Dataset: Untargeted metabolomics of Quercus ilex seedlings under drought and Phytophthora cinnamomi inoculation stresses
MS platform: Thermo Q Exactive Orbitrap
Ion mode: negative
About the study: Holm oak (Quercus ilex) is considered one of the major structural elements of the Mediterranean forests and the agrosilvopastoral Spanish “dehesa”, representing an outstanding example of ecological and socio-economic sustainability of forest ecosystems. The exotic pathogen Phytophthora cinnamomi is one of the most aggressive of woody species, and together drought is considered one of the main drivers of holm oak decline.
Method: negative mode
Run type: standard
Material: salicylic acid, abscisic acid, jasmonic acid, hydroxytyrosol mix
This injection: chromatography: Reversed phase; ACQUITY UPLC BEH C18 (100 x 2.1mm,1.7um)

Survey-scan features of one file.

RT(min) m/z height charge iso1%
8.14 110.9851 1.2e5 - -
8.14 468.8964 8.0e4 - -
8.14 472.8307 7.7e4 - -
8.15 112.4186 8.1e5 - -
8.15 297.1189 1.2e5 - -
8.15 548.8580 8.5e4 - -
8.17 223.0457 1.0e5 - -
8.17 478.8475 9.4e4 - -
8.17 247.8577 8.2e4 - -
8.18 113.5550 4.6e5 - -
8.18 112.4045 2.0e5 - -
8.18 193.0602 1.6e5 - -
8.18 230.9345 1.5e5 - -
8.18 115.0034 1.0e5 - -
8.18 299.9186 9.6e4 - -
8.18 390.8742 9.3e4 - -
8.18 295.9545 9.3e4 - -
8.18 136.9830 8.2e4 - -
8.18 318.8901 7.7e4 - -
8.19 200.8903 9.2e4 - -
8.19 127.0399 8.6e4 - -
8.21 118.9266 6.7e5 - -
8.21 100.9371 1.4e5 - -
8.21 149.0453 1.4e5 - -
8.21 746.8036 1.0e5 - -
8.21 290.9031 1.0e5 - -
8.21 138.0195 8.1e4 - -
8.22 173.1182 5.0e5 - -
8.22 431.2283 1.2e5 - -
8.22 323.9172 9.8e4 - -
8.22 498.9158 9.7e4 - -
8.22 176.9090 7.7e4 - -
8.23 377.1815 1.7e5 - -
8.23 116.9241 1.7e5 - -
8.23 433.8742 1.2e5 - -
8.26 174.8870 1.5e5 - -
8.28 269.1392 9.5e4 - -
8.28 154.0228 8.8e4 - -
8.28 272.8758 8.0e4 - -
8.29 113.0246 5.9e5 - -
8.29 113.0038 9.9e4 - -
8.29 566.9031 8.4e4 - -
8.30 526.8249 1.1e5 - -
8.30 322.8627 8.0e4 - -
8.30 168.9208 7.7e4 - -
8.32 118.9266 7.0e5 - -
8.32 113.5574 6.5e5 - -
8.32 112.4177 4.6e5 - -
8.32 113.5539 2.3e5 - -
8.32 112.9595 1.5e5 - -
8.32 199.9316 1.1e5 - -
8.32 402.8953 1.0e5 - -
8.32 148.9389 8.3e4 - -
8.33 99.9257 7.8e5 - -
8.33 189.0404 8.6e4 - -
8.34 229.1444 4.4e5 - -
8.34 103.0398 8.3e4 - -
8.36 116.9328 1.9e5 - -
8.36 427.8588 7.8e4 - -
8.37 112.4200 6.0e5 - -
8.37 115.0397 1.0e5 - -
8.38 458.8377 1.1e5 - -
8.38 112.0042 7.7e4 - -
8.40 211.1338 1.3e5 - -
8.40 172.9412 1.1e5 - -
8.40 300.8808 1.0e5 - -
8.40 136.9829 8.9e4 - -
8.40 138.0195 8.7e4 - -
8.40 435.2387 8.4e4 - -
8.41 99.9257 8.8e5 - -
8.41 241.1079 1.8e5 - -
8.41 112.4145 8.7e4 - -
8.41 200.8902 7.9e4 - -
8.41 338.8931 7.7e4 - -
8.42 118.9266 6.9e5 - -
8.42 113.0247 6.3e5 - -
8.42 115.0034 9.5e4 - -
8.42 101.9412 9.2e4 - -
8.42 415.1972 8.7e4 - -
8.44 91.4606 1.8e5 - -
8.44 176.9091 9.1e4 - -
8.44 468.8967 8.9e4 - -
8.44 164.9986 7.7e4 - -
8.45 227.1288 2.1e5 - -
8.45 479.2285 1.7e5 - -
8.45 565.1746 1.0e5 - -
8.45 327.0308 9.2e4 - -
8.45 216.8538 9.2e4 - -
8.45 329.2332 8.9e4 - -
8.45 318.8902 8.3e4 - -
8.45 248.9432 8.1e4 - -
8.47 346.8862 1.0e5 - -
8.47 466.8734 9.7e4 - -
8.47 187.1340 9.3e4 - -
8.47 296.9507 8.4e4 - -
8.47 264.9091 8.4e4 - -
8.47 578.8687 8.2e4 - -
8.48 246.8863 3.5e5 - -
8.48 307.1162 2.2e5 - -
8.48 248.9496 1.5e5 - -
8.48 332.8691 8.0e4 - -
8.48 329.8381 7.9e4 - -
8.49 205.0338 9.8e4 - -
8.49 445.8539 9.0e4 - -
8.49 85.0294 8.9e4 - -
8.49 594.8132 8.8e4 - -
8.49 391.9051 8.2e4 - -
8.49 375.8778 7.7e4 - -
8.51 309.1708 1.3e5 - -
8.51 173.0818 8.4e4 - -
8.52 112.9962 2.4e5 - -
8.52 792.8593 8.6e4 - -
8.53 118.9266 6.8e5 - -
8.53 116.9326 1.7e5 - -
8.53 290.9031 9.9e4 - -
8.53 115.9961 9.6e4 - -
8.55 402.8569 1.3e5 - -
8.55 446.8548 1.1e5 - -
8.55 115.0397 8.6e4 - -
8.55 249.0833 7.9e4 - -
8.55 492.8989 7.7e4 - -
8.56 112.9461 3.5e5 - -
8.56 113.0113 1.9e5 - -
8.56 113.0055 1.0e5 - -
8.56 184.9522 9.0e4 - -
8.56 285.8777 8.8e4 - -
8.56 246.9599 8.5e4 - -
8.57 128.9284 2.1e5 - -
8.57 91.4605 1.1e5 - -
8.57 548.8582 9.9e4 - -
8.59 334.8696 2.0e5 - -
8.59 116.9250 1.3e5 - -
8.59 327.0309 1.1e5 - -
8.59 131.0711 1.0e5 - -
8.59 272.8760 8.5e4 - -
8.59 310.8802 8.0e4 - -
8.59 215.0329 7.7e4 - -
8.60 99.9257 9.1e5 - -
8.60 112.4184 7.7e5 - -
8.60 118.9266 7.0e5 - -
8.60 100.9370 1.8e5 - -
8.60 207.0662 7.8e4 - -
8.61 277.0331 7.6e4 - -
8.63 236.1053 8.8e5 - -
8.63 429.1504 7.4e5 - -
8.63 221.1545 6.2e5 - -
8.63 220.1464 2.6e5 - -
8.63 250.8939 1.0e5 - -
8.63 396.8780 8.7e4 - -
8.63 376.9042 8.3e4 - -
8.64 255.1060 9.3e5 1 14
8.64 99.9257 8.3e5 - -
8.64 113.0251 6.3e5 - -
8.64 510.8603 1.1e5 - -
8.64 436.8937 1.1e5 - -
8.64 449.2183 1.0e5 - -
8.66 113.5565 7.9e5 - -
8.66 133.0504 1.1e5 - -
8.66 234.9115 8.8e4 - -
8.66 318.8902 8.7e4 - -
8.67 135.0298 1.1e5 - -
8.68 112.4297 8.1e4 - -
8.68 468.8966 7.9e4 - -
8.68 594.8124 7.6e4 - -
8.70 113.5548 5.2e5 - -
8.70 251.0771 1.1e5 - -
8.70 111.9751 8.9e4 - -
8.70 519.1489 8.3e4 - -
8.71 91.4603 9.3e4 - -
8.71 433.2080 9.2e4 - -
8.72 610.8282 1.1e5 - -
8.72 415.1972 9.4e4 - -
8.72 371.1345 9.2e4 - -
8.72 115.0398 8.8e4 - -
8.72 340.8630 7.6e4 - -
8.74 112.9599 1.9e5 - -
8.74 278.9373 1.2e5 - -
8.74 164.9444 1.1e5 - -
8.74 150.9476 9.9e4 - -
8.74 148.9390 8.4e4 - -
8.75 314.8737 1.8e5 - -
8.75 174.9480 1.3e5 - -
8.75 163.0248 1.0e5 - -
8.75 314.8822 9.5e4 - -
8.75 182.9214 8.8e4 - -
8.75 174.9497 8.1e4 - -
8.75 112.9531 8.0e4 - -
8.76 320.8907 4.7e5 - -
8.76 268.8683 2.6e5 - -
8.76 600.8298 1.1e5 - -
8.76 184.9522 9.7e4 - -
8.76 338.8929 9.5e4 - -
8.76 589.9012 8.7e4 - -
8.78 417.2281 2.8e5 - -
8.78 115.0034 1.1e5 - -
8.78 176.9091 7.9e4 - -
8.79 132.9817 8.8e4 - -
8.80 308.0749 6.1e5 - -
8.80 243.1600 4.6e5 - -
8.80 187.1339 2.9e5 - -
8.80 136.9830 1.2e5 - -
8.80 170.0175 9.0e4 - -
8.80 248.9432 8.8e4 - -
8.80 104.9288 8.1e4 - -
8.82 99.9257 9.2e5 - -
8.82 100.9370 1.7e5 - -
8.82 249.0776 1.6e5 - -
8.83 116.9241 1.6e5 - -
8.83 492.8987 1.1e5 - -
8.84 113.0242 6.9e5 - -
8.84 431.1921 1.7e5 - -
8.84 526.8251 1.1e5 - -
8.84 401.9255 8.8e4 - -
8.84 111.9794 8.0e4 - -
8.86 113.5567 9.2e5 - -
8.86 227.1651 1.2e5 - -
8.86 247.1106 1.0e5 - -
8.86 309.1716 9.7e4 - -
8.86 542.8405 9.3e4 - -
8.87 112.4185 9.1e5 - -
8.87 118.9266 6.6e5 - -
8.87 180.0595 1.9e5 - -
8.87 96.9731 1.4e5 - -
8.87 380.9228 8.6e4 - -
8.89 363.9424 1.0e5 - -
8.89 412.9664 9.7e4 - -
8.90 485.2155 2.2e5 - -
8.90 378.8674 1.3e5 - -
8.90 127.0150 9.5e4 - -
8.90 259.9336 9.4e4 - -
8.91 113.0121 1.6e5 - -
8.91 390.8742 1.5e5 - -
8.91 296.9507 1.4e5 - -
8.91 112.9665 8.8e4 - -
8.91 102.9486 8.5e4 - -
8.93 122.0244 1.0e5 - -
8.93 246.9599 9.3e4 - -
8.93 448.8601 8.5e4 - -
8.93 235.0459 8.3e4 - -
8.93 115.9222 8.0e4 - -
8.94 116.9324 1.7e5 - -
8.94 113.1532 1.3e5 - -
8.94 111.9976 1.3e5 - -
8.94 189.0405 1.1e5 - -
8.94 133.0504 8.2e4 - -
8.95 426.9678 2.8e5 - -
8.95 285.1260 2.5e5 - -
8.95 240.9432 1.5e5 - -
8.95 526.8484 1.0e5 - -
8.95 326.8567 9.8e4 - -
8.97 256.8462 1.4e5 - -
8.97 275.9547 1.0e5 - -
8.98 116.9327 1.6e5 - -
8.98 204.8884 9.2e4 - -
8.98 230.0288 8.8e4 - -
8.98 396.8780 8.4e4 - -
8.98 255.5892 7.8e4 - -
8.98 261.8509 7.7e4 - -
8.98 105.0192 7.6e4 - -
8.99 399.2362 2.6e5 - -
8.99 336.8557 2.0e5 - -
8.99 394.8436 1.2e5 - -
8.99 253.0927 1.0e5 - -
8.99 176.9090 8.8e4 - -
9.01 112.4202 6.1e5 - -
9.01 252.9033 5.1e5 - -
9.01 248.9432 9.0e4 - -
9.01 336.8650 8.8e4 - -
9.01 115.9961 7.9e4 - -
9.02 328.8893 1.5e5 - -
9.02 248.9777 9.5e4 - -
9.02 216.9367 9.5e4 - -
9.02 230.9345 8.8e4 - -
9.03 368.9762 6.7e5 - -
9.03 240.9338 1.0e5 - -
9.03 399.8485 1.0e5 - -
9.03 250.8938 9.3e4 - -
9.05 792.8600 1.2e5 - -
9.05 133.9234 9.1e4 - -
9.05 219.0146 8.9e4 - -
9.05 172.9323 8.9e4 - -
9.05 261.9392 8.6e4 - -
9.06 112.9719 3.3e5 - -
9.06 184.9522 1.0e5 - -
9.06 594.8132 9.4e4 - -
9.06 285.8777 9.3e4 - -
9.08 111.0202 8.5e4 - -
9.09 116.9241 1.4e5 - -
9.09 112.4055 1.4e5 - -
9.09 96.9663 1.2e5 - -
9.09 283.1033 1.2e5 - -
9.09 205.0338 9.9e4 - -
9.09 530.8660 8.5e4 - -
9.10 99.9257 9.5e5 - -
9.10 112.9689 1.1e5 - -
9.10 433.8744 1.0e5 - -
9.10 146.9659 8.0e4 - -
9.10 165.0555 7.9e4 - -
9.12 519.1487 7.7e4 - -
9.13 538.8674 9.8e4 - -
9.13 246.9600 9.6e4 - -
9.13 270.8619 8.8e4 - -
9.13 510.8607 8.5e4 - -
9.13 148.9389 7.6e4 - -
9.14 248.9496 2.0e5 - -
9.14 507.8754 1.4e5 - -
9.14 368.8682 1.1e5 - -
9.14 102.9486 9.9e4 - -
9.14 167.9970 9.0e4 - -
9.14 115.9955 8.9e4 - -
9.14 332.8692 8.0e4 - -
9.14 164.9985 7.9e4 - -
9.16 112.4201 4.3e5 - -
9.17 337.1089 3.3e5 - -
9.17 305.0489 2.2e5 - -
9.17 514.8418 1.2e5 - -
9.17 348.8857 8.2e4 - -
9.17 240.9338 7.6e4 - -
9.18 112.4185 6.5e5 - -
9.18 257.1759 2.2e5 - -
9.18 116.9326 1.7e5 - -
9.18 154.9048 1.2e5 - -
9.18 370.8862 8.2e4 - -
9.20 284.8776 3.5e5 - -
9.20 326.8565 9.8e4 - -
9.21 99.9257 9.6e5 - -
9.21 266.1032 3.3e5 - -
9.21 393.8936 1.2e5 - -
9.21 234.9115 8.8e4 - -
9.22 402.8570 1.5e5 - -
9.22 279.1594 1.2e5 - -
9.22 168.9208 8.0e4 - -
9.24 236.9082 1.5e5 - -
9.24 172.9412 1.3e5 - -
9.24 336.8648 9.4e4 - -
9.24 225.8971 9.3e4 - -
9.24 311.2226 8.3e4 - -
9.25 113.0254 6.4e5 - -
9.25 113.5573 5.9e5 - -
9.25 113.5548 4.5e5 - -
9.25 248.5815 4.1e5 - -
9.25 112.9455 4.0e5 - -
9.25 239.0674 3.4e5 - -
9.25 113.1535 1.4e5 - -
9.25 253.0926 9.3e4 - -
9.25 382.9116 8.1e4 - -
9.26 110.9848 1.2e5 - -
9.26 526.8488 8.4e4 - -
9.26 159.9819 8.2e4 - -
9.28 233.1545 1.1e6 - -
9.28 188.8937 1.0e5 - -
9.28 248.9431 9.5e4 - -
9.29 100.9370 1.9e5 - -
9.29 250.9028 1.5e5 - -
9.29 96.9728 1.5e5 - -
9.29 184.9568 8.6e4 - -
9.29 318.8900 7.6e4 - -
9.31 255.0879 2.8e5 - -
9.31 299.9189 1.0e5 - -
9.32 283.1374 4.2e5 - -
9.32 113.5706 2.2e5 - -
9.32 112.4045 2.0e5 - -
9.32 526.8249 1.2e5 - -
9.32 230.9345 1.1e5 - -
9.32 340.8629 9.1e4 - -
9.32 251.0772 8.4e4 - -
9.33 222.9503 1.4e5 - -
9.33 223.0457 1.0e5 - -
9.33 268.8776 9.5e4 - -
9.33 582.8293 8.8e4 - -
9.35 337.1185 2.9e5 - -
9.35 542.8403 1.2e5 - -
9.35 470.8716 1.2e5 - -
9.35 266.1514 8.0e4 - -
9.36 387.2862 6.2e5 - -
9.36 113.1533 1.4e5 - -
9.36 187.0976 1.1e5 - -
9.36 536.8837 9.5e4 - -
9.36 249.0833 8.9e4 - -
9.37 448.8599 1.2e5 - -
9.37 104.9290 1.1e5 - -
9.37 300.8807 9.8e4 - -
9.39 150.9476 8.0e4 - -
9.40 133.9234 1.0e5 - -
9.40 136.8915 9.9e4 - -
9.40 111.9751 9.0e4 - -
9.40 102.9486 8.9e4 - -
9.40 462.8315 7.8e4 - -
9.41 248.9777 1.1e5 - -
9.41 164.9444 8.8e4 - -
9.41 168.9209 8.1e4 - -
9.43 112.4056 1.3e5 - -
9.44 99.9257 1.0e6 - -
9.44 215.9215 2.3e5 - -
9.44 136.9829 9.8e4 - -
9.45 205.0338 1.2e5 - -
9.45 189.0404 1.1e5 - -
9.47 740.7858 8.9e4 - -
9.47 157.0119 8.4e4 - -
9.48 277.1443 7.0e5 - -
